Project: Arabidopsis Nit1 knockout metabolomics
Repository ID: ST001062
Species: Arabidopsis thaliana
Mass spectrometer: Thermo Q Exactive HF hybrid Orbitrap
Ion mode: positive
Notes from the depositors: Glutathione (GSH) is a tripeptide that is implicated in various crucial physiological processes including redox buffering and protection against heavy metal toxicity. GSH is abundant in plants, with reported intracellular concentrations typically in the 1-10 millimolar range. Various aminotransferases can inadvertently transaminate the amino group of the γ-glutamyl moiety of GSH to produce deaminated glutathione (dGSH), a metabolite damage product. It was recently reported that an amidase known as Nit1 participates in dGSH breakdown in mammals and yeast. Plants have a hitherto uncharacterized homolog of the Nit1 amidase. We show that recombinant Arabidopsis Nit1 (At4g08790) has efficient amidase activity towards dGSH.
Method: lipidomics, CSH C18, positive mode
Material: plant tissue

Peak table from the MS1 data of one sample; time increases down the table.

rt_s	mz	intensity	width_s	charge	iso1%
532	302.1449	1.9e6	18	-	-
533	131.1629	2.1e6	3	-	-
533	674.6457	4.4e5	4	1	61
534	866.7269	4.5e5	4	1	56
535	704.6352	2.6e6	6	1	60
535	806.6287	9.2e5	3	1	52
535	708.6295	7.4e5	4	1	56
535	599.5040	7.2e5	3	1	35
535	764.6353	6.9e5	6	1	53
535	920.7706	5.9e5	3	1	69
535	913.6694	5.8e5	4	1	67
535	882.7343	4.8e5	4	1	71
536	214.0804	1.6e6	15	-	-
538	214.0743	5.9e5	14	-	-
539	141.0006	4.4e6	59	-	-
539	214.1020	1.5e6	28	-	-
539	214.1056	7.1e5	16	-	-
540	413.2667	2.3e6	18	1	28
540	317.1154	5.0e5	14	1	27
541	744.6667	7.7e5	3	1	61
541	1016.8453	1.9e6	6	1	81
541	159.0112	9.5e5	55	-	-
541	684.6305	4.5e5	3	1	55
541	1021.8000	1.4e6	6	1	69
545	686.6459	1.8e6	3	1	40
545	756.7025	1.3e6	3	1	67
545	191.0706	1.1e6	2	-	-
545	216.9231	6.7e5	13	-	-
545	413.3783	5.2e5	3	1	34
545	1043.8424	4.7e5	6	-	-
545	226.9516	7.4e5	31	-	-
545	1114.3006	5.2e5	3	-	-
545	268.3002	1.7e6	9	-	-
545	688.6612	1.1e6	4	1	41
545	1115.3022	6.3e5	3	1	99
548	763.6768	1.2e6	5	1	54
548	245.2267	1.0e6	3	-	-
548	219.2109	5.0e5	4	-	-
548	758.6811	4.7e5	3	-	-
548	805.6625	3.4e6	5	1	64
548	196.1858	3.3e6	4	2	17
548	196.4306	3.0e6	4	-	-
548	196.4365	2.0e6	4	-	-
548	545.5088	1.9e6	4	1	48
548	811.7444	1.7e6	4	1	51
548	477.4463	1.7e6	3	1	44
548	395.3676	1.6e6	3	1	33
548	449.4147	1.4e6	3	1	33
548	744.6672	1.4e6	3	1	59
548	381.3522	1.1e6	4	1	42
548	463.4303	1.1e6	4	1	27
548	667.6178	1.0e6	3	-	-
548	531.4932	9.5e5	3	1	44
548	613.5724	9.0e5	2	1	59
548	285.2581	7.9e5	4	-	-
548	135.1170	7.3e5	4	-	-
548	313.2894	7.2e5	3	-	-
548	257.2266	7.1e5	4	-	-
548	339.3051	6.9e5	4	-	-
548	196.1742	6.5e5	5	-	-
548	543.4929	6.4e5	4	1	28
548	747.6072	6.0e5	4	1	48
548	529.4772	5.7e5	2	-	-
548	812.2894	5.2e5	2	-	-
548	325.2894	5.1e5	4	-	-
548	461.4148	4.9e5	3	-	-
548	491.4622	4.5e5	2	-	-
548	409.3834	2.5e6	5	1	33
548	341.3208	2.4e6	4	1	24
548	327.3050	2.1e6	3	1	18
548	217.1952	2.0e6	3	1	15
548	149.1327	1.7e6	4	-	-
548	741.6171	1.7e6	3	1	47
548	189.1639	1.6e6	3	1	10
548	191.1795	1.5e6	4	-	-
548	273.2580	1.3e6	3	1	25
548	599.5558	1.3e6	3	1	47
548	259.2422	1.3e6	4	1	17
548	205.1954	1.2e6	4	-	-
548	163.1482	1.2e6	3	-	-
548	421.3832	1.2e6	4	1	30
548	847.6485	1.1e6	5	1	70
548	203.1796	1.0e6	4	-	-
548	177.1640	9.4e5	4	-	-
548	271.2423	8.4e5	3	-	-
548	557.5088	8.1e5	2	1	37
548	668.6215	7.5e5	4	-	-
548	353.3206	6.9e5	4	-	-
548	231.2109	6.6e5	4	-	-
548	160.0758	6.4e5	3	-	-
548	517.4775	6.3e5	3	1	22
548	489.4460	6.3e5	3	1	33
548	780.7039	6.0e5	4	-	-
548	393.3520	6.0e5	4	-	-
548	479.3932	5.9e5	8	-	-
548	475.4304	5.3e5	4	-	-
548	137.1326	5.3e5	4	-	-
548	785.1427	5.1e5	2	-	-
548	147.1169	4.6e5	2	-	-
548	423.3990	4.5e5	5	-	-
